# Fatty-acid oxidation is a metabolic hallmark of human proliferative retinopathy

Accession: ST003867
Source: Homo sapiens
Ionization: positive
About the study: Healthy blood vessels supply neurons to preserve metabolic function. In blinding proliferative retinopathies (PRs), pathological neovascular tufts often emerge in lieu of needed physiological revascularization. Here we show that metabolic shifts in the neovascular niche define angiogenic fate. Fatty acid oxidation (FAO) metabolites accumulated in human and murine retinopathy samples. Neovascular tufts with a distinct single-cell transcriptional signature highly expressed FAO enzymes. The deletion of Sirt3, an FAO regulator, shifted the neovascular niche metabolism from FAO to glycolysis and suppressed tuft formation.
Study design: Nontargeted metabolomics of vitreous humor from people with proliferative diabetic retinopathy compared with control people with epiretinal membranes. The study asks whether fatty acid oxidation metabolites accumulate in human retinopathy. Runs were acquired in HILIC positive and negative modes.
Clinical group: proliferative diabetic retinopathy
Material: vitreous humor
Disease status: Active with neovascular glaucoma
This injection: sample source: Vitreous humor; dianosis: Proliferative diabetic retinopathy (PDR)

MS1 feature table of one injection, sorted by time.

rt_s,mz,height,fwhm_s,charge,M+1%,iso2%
410,371.327,1.0e6,4,1,21,2
410,149.060,8.6e5,3,1,8,-
410,131.049,5.7e5,4,1,7,-
410,397.111,3.1e5,3,1,20,-
410,103.054,2.5e5,4,-,-,-
410,365.105,2.4e5,8,-,-,-
410,407.066,2.3e5,4,1,24,-
410,385.084,1.9e5,3,1,17,-
410,263.196,1.3e5,4,-,-,-
410,602.178,1.2e5,3,-,-,-
410,137.087,1.2e5,4,-,-,-
410,274.061,1.1e5,4,-,-,-
410,592.222,1.1e5,3,-,-,-
410,226.024,9.2e4,4,-,-,-
410,465.098,9.0e4,4,-,-,-
410,127.125,1.7e6,3,-,-,-
410,118.065,6.5e5,18,-,-,-
410,88.076,6.3e5,4,-,-,-
410,287.993,3.7e5,4,1,11,-
410,188.068,2.8e5,4,-,-,-
410,405.161,2.3e5,3,1,25,-
410,415.117,2.1e5,3,-,-,-
410,157.110,2.0e5,4,-,-,-
410,261.032,1.7e5,4,-,-,-
410,217.094,1.5e5,4,-,-,-
410,172.133,1.5e5,6,-,-,-
410,109.092,1.3e5,4,-,-,-
410,346.025,1.2e5,6,-,-,-
410,126.118,1.2e5,4,-,-,-
410,268.263,1.1e5,4,-,-,-
411,274.086,2.4e5,5,1,12,-
411,196.118,1.4e5,4,-,-,-
411,296.043,1.3e5,4,-,-,-
411,210.058,1.4e5,31,-,-,-
412,165.055,1.0e6,2,-,-,-
412,136.076,1.3e6,2,-,-,-
412,174.134,2.1e5,5,-,-,-
412,214.095,1.0e5,16,-,-,-
413,413.106,1.1e5,3,-,-,-
413,406.132,8.2e5,4,1,15,-
414,114.091,7.9e5,14,1,6,-
414,204.063,3.3e5,3,-,-,-
414,119.049,2.8e5,4,-,-,-
414,282.006,1.8e5,4,-,-,-
414,277.027,1.3e5,4,-,-,-
414,301.285,1.0e6,4,1,16,-
414,123.044,5.1e5,5,1,7,-
414,147.044,3.2e5,4,1,9,-
414,303.988,3.2e5,5,-,-,-
414,439.056,1.1e5,4,1,24,-
415,122.096,3.2e5,5,1,7,-
415,429.101,2.6e5,4,1,26,-
415,371.975,1.4e5,5,-,-,-
415,294.032,1.0e5,4,-,-,-
415,114.066,8.1e5,12,-,-,-
415,362.020,1.6e5,6,-,-,-
415,130.109,1.5e5,36,-,-,-
415,72.081,1.1e5,35,-,-,-
416,136.048,6.5e5,4,-,-,-
416,132.077,3.0e5,3,-,-,-
416,154.059,2.9e5,2,-,-,-
416,130.050,1.0e5,4,-,-,-
418,174.149,6.7e5,4,1,9,-
418,217.107,5.6e5,13,-,-,-
418,149.023,4.9e5,12,-,-,-
418,250.178,3.5e5,13,-,-,-
418,270.978,1.5e5,8,-,-,-
418,234.928,1.3e5,8,-,-,-
419,144.982,1.7e6,9,1,6,-
419,104.107,9.4e4,8,-,-,-
419,139.988,1.3e5,2,-,-,-
420,171.149,1.6e6,21,-,-,-
420,343.295,1.2e6,4,1,17,-
420,147.993,3.3e5,4,-,-,-
420,240.232,1.9e5,5,1,16,-
420,149.991,1.2e5,5,-,-,-
420,121.966,1.2e5,6,-,-,-
420,88.112,1.0e5,40,-,-,-
420,236.907,9.2e4,8,-,-,-
420,226.951,6.7e5,8,1,3,-
420,304.894,2.9e5,8,-,-,-
420,158.964,2.8e5,8,-,-,-
420,124.112,1.2e5,42,-,-,-
421,158.154,6.2e5,4,1,8,-
421,80.948,9.6e4,9,-,-,-
421,132.102,8.2e5,3,-,-,-
421,102.128,7.0e5,26,1,7,-
421,564.359,1.3e5,4,1,31,-
421,203.053,1.1e5,6,-,-,-
422,86.096,7.5e5,2,-,-,-
422,188.164,2.4e5,4,1,10,-
422,87.055,4.6e5,17,1,4,-
422,111.055,1.3e5,9,-,-,-
423,162.112,2.0e5,11,-,-,-
423,90.091,8.7e5,4,1,4,-
423,87.100,3.8e5,2,-,-,-
424,312.041,4.3e5,6,1,8,-
424,246.091,1.5e5,6,-,-,-
424,321.996,2.6e5,6,1,9,-
424,573.690,1.4e5,3,2,58,-
